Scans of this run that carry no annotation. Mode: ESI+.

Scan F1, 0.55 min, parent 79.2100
#M/Z | INTENSITY
61.0108 | 33.4
62.0187 | 8.3
62.9901 | 3.5
63.9979 | 100.0

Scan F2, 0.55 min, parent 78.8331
#M/Z | INTENSITY
61.0108 | 33.8
62.0186 | 8.5
62.9901 | 3.5
63.9979 | 100.0

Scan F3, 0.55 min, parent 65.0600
#M/Z | INTENSITY
50.4589 | 95.3
58.4255 | 88.9
61.4574 | 100.0

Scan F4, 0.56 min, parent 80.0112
#M/Z | INTENSITY
53.0388 | 2.8
62.0103 | 23.4
62.0142 | 63.0
62.9901 | 3.3
63.0181 | 5.9
63.0220 | 13.7
63.9979 | 100.0
64.9974 | 66.4
65.0012 | 84.3

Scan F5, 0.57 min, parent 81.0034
#M/Z | INTENSITY
63.0066 | 35.7
64.0145 | 8.0
64.9859 | 3.6
65.9937 | 100.0

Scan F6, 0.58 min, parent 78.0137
#M/Z | INTENSITY
61.0109 | 19.4
62.0187 | 3.4
62.9901 | 100.0
63.9979 | 48.9
78.0135 | 31.0

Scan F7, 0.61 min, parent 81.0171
#M/Z | INTENSITY
63.0066 | 21.0
64.0145 | 5.2
64.9859 | 2.2
65.9937 | 59.5
81.0171 | 100.0

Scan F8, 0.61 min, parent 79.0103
#M/Z | INTENSITY
61.0108 | 34.2
62.0186 | 8.2
62.9901 | 3.5
63.9979 | 100.0

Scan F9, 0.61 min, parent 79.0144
#M/Z | INTENSITY
61.0108 | 34.1
62.0186 | 8.1
62.9901 | 3.7
63.9979 | 100.0

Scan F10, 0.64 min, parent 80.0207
#M/Z | INTENSITY
53.0388 | 1.1
62.0103 | 8.5
62.0141 | 22.3
62.9901 | 1.1
63.0181 | 1.8
63.0220 | 5.1
63.9979 | 36.9
64.9974 | 24.5
65.0011 | 30.6
80.0216 | 38.2
80.0246 | 100.0

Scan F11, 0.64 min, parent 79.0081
#M/Z | INTENSITY
61.0108 | 33.0
62.0187 | 8.6
62.9901 | 3.7
63.9979 | 100.0

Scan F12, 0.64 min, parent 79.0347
#M/Z | INTENSITY
61.0108 | 34.6
62.0187 | 8.8
62.9901 | 3.9
63.9979 | 100.0

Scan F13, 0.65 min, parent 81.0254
#M/Z | INTENSITY
63.0066 | 36.0
64.0144 | 8.7
64.9859 | 3.7
65.9937 | 100.0

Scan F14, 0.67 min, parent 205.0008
#M/Z | INTENSITY
61.0109 | 16.7
116.9663 | 6.0
130.9820 | 41.4
144.9976 | 62.4
159.0132 | 3.8
162.9539 | 4.3
176.9698 | 15.1
190.9854 | 100.0
205.0011 | 19.6

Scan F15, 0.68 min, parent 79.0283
#M/Z | INTENSITY
61.0109 | 34.6
62.0187 | 8.7
62.9901 | 3.6
63.9979 | 100.0

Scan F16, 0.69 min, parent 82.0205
#M/Z | INTENSITY
62.0143 | 0.9
64.0100 | 20.4
64.9859 | 1.2
65.0178 | 4.4
65.9937 | 32.4
66.9971 | 26.9
82.0205 | 100.0

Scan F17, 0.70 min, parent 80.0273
#M/Z | INTENSITY
53.0388 | 1.3
62.0103 | 8.2
62.0141 | 22.2
62.9901 | 1.3
63.0181 | 1.7
63.0220 | 4.9
63.9979 | 35.3
64.9974 | 23.7
65.0011 | 30.7
80.0246 | 100.0

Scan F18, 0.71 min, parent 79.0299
#M/Z | INTENSITY
61.0108 | 34.0
62.0187 | 8.5
62.9901 | 3.6
63.9979 | 100.0

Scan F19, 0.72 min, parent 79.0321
#M/Z | INTENSITY
61.0109 | 33.7
62.0187 | 8.2
62.9901 | 3.4
63.9979 | 100.0

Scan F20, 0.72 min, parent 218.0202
#M/Z | INTENSITY
61.0110 | 4.3
115.9702 | 3.6
129.9859 | 6.6
144.0015 | 27.7
156.0739 | 6.8
157.0181 | 3.4
158.0172 | 100.0
172.0327 | 2.9
175.9737 | 2.6
176.0513 | 2.3
203.9687 | 2.2
204.0049 | 2.3
218.0206 | 12.4

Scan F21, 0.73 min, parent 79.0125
#M/Z | INTENSITY
61.0109 | 33.6
62.0187 | 8.1
62.9901 | 3.5
63.9979 | 100.0

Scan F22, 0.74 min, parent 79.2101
#M/Z | INTENSITY
61.0108 | 33.5
62.0187 | 7.9
62.9901 | 3.4
63.9979 | 100.0

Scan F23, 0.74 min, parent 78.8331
#M/Z | INTENSITY
61.0108 | 33.7
62.0187 | 8.0
62.9901 | 3.7
63.9979 | 100.0

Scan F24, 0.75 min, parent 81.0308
#M/Z | INTENSITY
63.0066 | 36.3
64.0144 | 8.6
64.9859 | 3.9
65.9937 | 100.0

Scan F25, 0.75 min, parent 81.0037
#M/Z | INTENSITY
63.0066 | 36.4
64.0144 | 8.7
64.9859 | 3.6
65.9937 | 100.0

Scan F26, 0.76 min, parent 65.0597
#M/Z | INTENSITY
59.8703 | 100.0

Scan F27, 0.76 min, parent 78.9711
#M/Z | INTENSITY
61.0108 | 34.2
62.0186 | 8.3
62.9901 | 3.5
63.9979 | 100.0

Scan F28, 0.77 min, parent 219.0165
#M/Z | INTENSITY
61.0109 | 2.8
116.9663 | 3.3
130.9820 | 7.3
144.9977 | 27.7
159.0133 | 100.0
173.0290 | 3.6
176.9697 | 2.2
205.0010 | 2.3
219.0167 | 11.4

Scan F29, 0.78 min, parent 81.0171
#M/Z | INTENSITY
63.0066 | 22.0
64.0144 | 5.2
64.9859 | 2.3
65.9937 | 60.7
81.0171 | 100.0

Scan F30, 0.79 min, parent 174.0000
#M/Z | INTENSITY
116.9664 | 17.7
117.9662 | 4.9
130.9820 | 9.4
131.9534 | 8.5
131.9817 | 7.9
132.0809 | 6.2
144.9977 | 3.6
145.9971 | 8.0
157.9969 | 4.5
159.0134 | 16.3
159.9849 | 13.3
160.0137 | 100.0

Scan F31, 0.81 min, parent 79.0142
#M/Z | INTENSITY
61.0109 | 33.4
62.0187 | 8.5
62.9901 | 3.6
63.9979 | 100.0

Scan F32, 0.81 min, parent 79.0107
#M/Z | INTENSITY
61.0109 | 32.9
62.0187 | 8.2
62.9901 | 3.6
63.9979 | 100.0

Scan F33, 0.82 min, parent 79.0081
#M/Z | INTENSITY
61.0109 | 33.9
62.0187 | 8.5
62.9901 | 3.5
63.9979 | 100.0

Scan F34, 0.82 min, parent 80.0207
#M/Z | INTENSITY
53.0389 | 0.9
62.0103 | 8.4
62.0142 | 21.8
62.9901 | 1.1
63.0181 | 1.9
63.0220 | 5.0
63.9979 | 35.3
64.9974 | 23.7
65.0012 | 29.8
80.0216 | 37.8
80.0245 | 100.0

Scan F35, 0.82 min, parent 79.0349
#M/Z | INTENSITY
61.0109 | 33.5
62.0187 | 8.1
62.9901 | 3.3
63.9979 | 100.0

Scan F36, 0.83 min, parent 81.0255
#M/Z | INTENSITY
63.0066 | 35.5
64.0145 | 8.8
64.9859 | 3.8
65.9937 | 100.0

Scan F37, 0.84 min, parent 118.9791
#M/Z | INTENSITY
56.9425 | 5.4
72.9373 | 5.1
79.0543 | 2.8
90.9479 | 8.0
91.0544 | 100.0
102.9479 | 3.3
103.0544 | 2.4
104.9636 | 10.4
108.9584 | 2.6
117.0702 | 4.1

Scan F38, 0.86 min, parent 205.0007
#M/Z | INTENSITY
61.0109 | 16.7
116.9664 | 7.2
130.9820 | 41.6
144.9977 | 61.7
159.0134 | 3.4
160.9749 | 2.1
162.9540 | 4.0
176.9698 | 14.4
190.9854 | 100.0
205.0011 | 19.1

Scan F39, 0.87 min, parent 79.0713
#M/Z | INTENSITY
61.0108 | 34.1
62.0186 | 8.5
62.9901 | 3.7
63.9979 | 100.0

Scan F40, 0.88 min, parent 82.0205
#M/Z | INTENSITY
62.0143 | 0.8
64.0100 | 20.5
64.9858 | 1.0
65.0178 | 4.4
65.9937 | 32.3
66.9971 | 25.4
80.0577 | 0.9
82.0205 | 100.0

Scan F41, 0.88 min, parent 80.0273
#M/Z | INTENSITY
53.0389 | 1.0
62.0103 | 8.3
62.0142 | 22.5
62.9901 | 1.1
63.0181 | 1.9
63.0220 | 4.8
63.9979 | 35.7
64.9974 | 23.7
65.0012 | 29.9
80.0246 | 100.0

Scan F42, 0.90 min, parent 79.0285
#M/Z | INTENSITY
61.0108 | 33.5
62.0186 | 8.5
62.9901 | 3.5
63.9979 | 100.0

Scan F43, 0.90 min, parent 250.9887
#M/Z | INTENSITY
57.0702 | 3.6
61.0108 | 9.4
95.0494 | 4.0
98.9843 | 31.5
130.9820 | 18.0
149.0960 | 3.0
167.0857 | 6.0
176.9699 | 15.6
190.9855 | 100.0
195.0807 | 8.6
206.9804 | 31.0
218.9800 | 3.6
220.9958 | 4.0
223.0757 | 9.1
233.0601 | 3.4
233.1906 | 3.6
236.9555 | 4.2
236.9907 | 14.3

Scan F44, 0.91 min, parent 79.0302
#M/Z | INTENSITY
61.0109 | 34.5
62.0187 | 8.3
62.9901 | 3.6
63.9979 | 100.0

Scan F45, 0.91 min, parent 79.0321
#M/Z | INTENSITY
61.0109 | 33.8
62.0187 | 8.6
62.9901 | 3.5
63.9979 | 100.0

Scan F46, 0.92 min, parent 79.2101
#M/Z | INTENSITY
61.0108 | 33.0
62.0187 | 8.3
62.9901 | 3.4
63.9979 | 100.0

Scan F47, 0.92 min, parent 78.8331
#M/Z | INTENSITY
61.0108 | 34.0
62.0186 | 8.3
62.9901 | 3.4
63.9979 | 100.0

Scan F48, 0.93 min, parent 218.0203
#M/Z | INTENSITY
61.0110 | 3.8
115.9702 | 3.5
129.9858 | 6.7
144.0015 | 27.2
156.0740 | 6.2
157.0179 | 3.5
158.0171 | 100.0
172.0328 | 3.8
175.9736 | 2.7
204.0053 | 2.5
218.0205 | 12.6

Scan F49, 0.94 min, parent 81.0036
#M/Z | INTENSITY
63.0066 | 35.6
64.0144 | 8.7
64.9859 | 3.5
65.9937 | 100.0

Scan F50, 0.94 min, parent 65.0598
#M/Z | INTENSITY
50.8790 | 100.0

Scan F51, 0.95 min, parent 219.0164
#M/Z | INTENSITY
61.0109 | 3.3
116.9663 | 2.8
130.9820 | 7.7
144.9976 | 29.6
159.0133 | 100.0
173.0290 | 3.6
176.9698 | 2.7
205.0010 | 2.8
219.0168 | 11.9

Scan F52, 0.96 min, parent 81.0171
#M/Z | INTENSITY
63.0066 | 21.9
64.0144 | 5.2
64.9859 | 2.0
65.9937 | 60.9
81.0171 | 100.0

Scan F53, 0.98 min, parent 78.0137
#M/Z | INTENSITY
61.0109 | 17.6
62.0187 | 3.4
62.9901 | 100.0
63.9979 | 45.7
78.0135 | 30.0

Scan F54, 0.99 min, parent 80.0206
#M/Z | INTENSITY
53.0388 | 1.4
62.0103 | 8.4
62.0141 | 22.2
62.9901 | 1.2
63.0181 | 1.8
63.0220 | 5.4
63.9979 | 35.5
64.9974 | 24.3
65.0011 | 30.7
80.0216 | 38.6
80.0245 | 100.0

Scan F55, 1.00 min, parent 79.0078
#M/Z | INTENSITY
61.0108 | 34.0
62.0187 | 8.3
62.9901 | 3.6
63.9979 | 100.0

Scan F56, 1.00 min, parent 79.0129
#M/Z | INTENSITY
61.0108 | 33.8
62.0187 | 8.2
62.9901 | 3.5
63.9979 | 100.0

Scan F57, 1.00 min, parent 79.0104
#M/Z | INTENSITY
61.0108 | 33.3
62.0187 | 8.0
62.9901 | 3.6
63.9979 | 100.0

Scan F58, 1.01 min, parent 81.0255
#M/Z | INTENSITY
63.0066 | 35.9
64.0144 | 8.9
64.9858 | 3.7
65.9936 | 100.0

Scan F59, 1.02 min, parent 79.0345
#M/Z | INTENSITY
61.0108 | 34.0
62.0187 | 8.8
62.9901 | 3.6
63.9979 | 100.0

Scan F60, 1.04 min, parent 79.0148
#M/Z | INTENSITY
61.0108 | 33.9
62.0187 | 8.3
62.9901 | 3.7
63.9979 | 100.0

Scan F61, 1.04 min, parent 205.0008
#M/Z | INTENSITY
61.0109 | 17.4
116.9664 | 7.0
130.9820 | 40.5
144.9977 | 61.9
159.0136 | 3.5
160.9748 | 2.2
162.9541 | 4.9
176.9698 | 14.2
190.9854 | 100.0
205.0012 | 19.1

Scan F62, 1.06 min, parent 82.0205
#M/Z | INTENSITY
62.0143 | 0.9
64.0100 | 21.9
64.9859 | 1.2
65.0178 | 5.1
65.9937 | 33.5
66.9971 | 27.1
80.0578 | 0.8
82.0205 | 100.0

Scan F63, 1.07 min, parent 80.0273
#M/Z | INTENSITY
53.0388 | 1.0
62.0103 | 8.8
62.0141 | 22.4
62.9901 | 1.1
63.0181 | 2.2
63.0220 | 5.1
63.9979 | 35.7
64.9974 | 23.4
65.0012 | 29.9
80.0245 | 100.0

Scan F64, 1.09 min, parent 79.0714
#M/Z | INTENSITY
61.0108 | 33.2
62.0187 | 8.7
62.9901 | 3.6
63.9979 | 100.0

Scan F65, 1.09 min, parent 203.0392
#M/Z | INTENSITY
61.0109 | 21.1
114.9711 | 4.5
116.9664 | 4.8
119.0857 | 4.2
128.9867 | 44.8
130.9819 | 5.2
133.1013 | 4.5
143.0023 | 57.9
144.9977 | 19.5
161.0959 | 6.6
174.9749 | 13.5
175.1118 | 5.0
176.9696 | 16.3
185.0964 | 4.4
185.1327 | 8.0
188.9254 | 7.0
188.9902 | 100.0
190.9855 | 6.4

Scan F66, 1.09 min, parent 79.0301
#M/Z | INTENSITY
61.0108 | 33.0
62.0187 | 8.6
62.9901 | 3.5
63.9979 | 100.0

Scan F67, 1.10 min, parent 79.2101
#M/Z | INTENSITY
61.0108 | 34.3
62.0186 | 8.6
62.9901 | 3.4
63.9979 | 100.0

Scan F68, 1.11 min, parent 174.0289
#M/Z | INTENSITY
116.9664 | 18.7
117.9662 | 5.7
130.9821 | 10.4
131.9535 | 9.1
131.9817 | 8.1
132.0810 | 6.0
144.9976 | 3.5
145.9972 | 8.0
157.9970 | 5.6
159.0134 | 16.4
159.9849 | 14.5
160.0136 | 100.0
174.0287 | 3.1

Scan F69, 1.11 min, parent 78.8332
#M/Z | INTENSITY
61.0108 | 34.5
62.0187 | 8.9
62.9901 | 3.7
63.9979 | 100.0

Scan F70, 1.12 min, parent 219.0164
#M/Z | INTENSITY
61.0109 | 2.9
116.9663 | 2.8
130.9820 | 7.3
144.9977 | 29.2
159.0133 | 100.0
173.0291 | 3.4
176.9697 | 2.6
205.0011 | 2.8
219.0167 | 11.3

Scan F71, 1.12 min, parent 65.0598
#M/Z | INTENSITY
51.6714 | 92.4
56.8303 | 95.6
60.1513 | 100.0
63.4776 | 92.1

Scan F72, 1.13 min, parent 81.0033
#M/Z | INTENSITY
63.0066 | 36.1
64.0145 | 8.8
64.9859 | 3.6
65.9937 | 100.0

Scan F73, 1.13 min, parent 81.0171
#M/Z | INTENSITY
63.0066 | 21.8
64.0145 | 5.4
64.9859 | 2.2
65.9937 | 61.1
81.0171 | 100.0

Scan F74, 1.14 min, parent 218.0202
#M/Z | INTENSITY
61.0109 | 3.8
115.9701 | 2.5
129.9858 | 7.2
144.0015 | 25.8
156.0014 | 2.4
156.0738 | 6.3
157.0176 | 3.4
158.0171 | 100.0
172.0327 | 3.9
175.9736 | 2.5
176.0511 | 2.5
203.9685 | 2.2
204.0052 | 2.8
218.0204 | 12.0

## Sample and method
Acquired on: Q Exactive HF
This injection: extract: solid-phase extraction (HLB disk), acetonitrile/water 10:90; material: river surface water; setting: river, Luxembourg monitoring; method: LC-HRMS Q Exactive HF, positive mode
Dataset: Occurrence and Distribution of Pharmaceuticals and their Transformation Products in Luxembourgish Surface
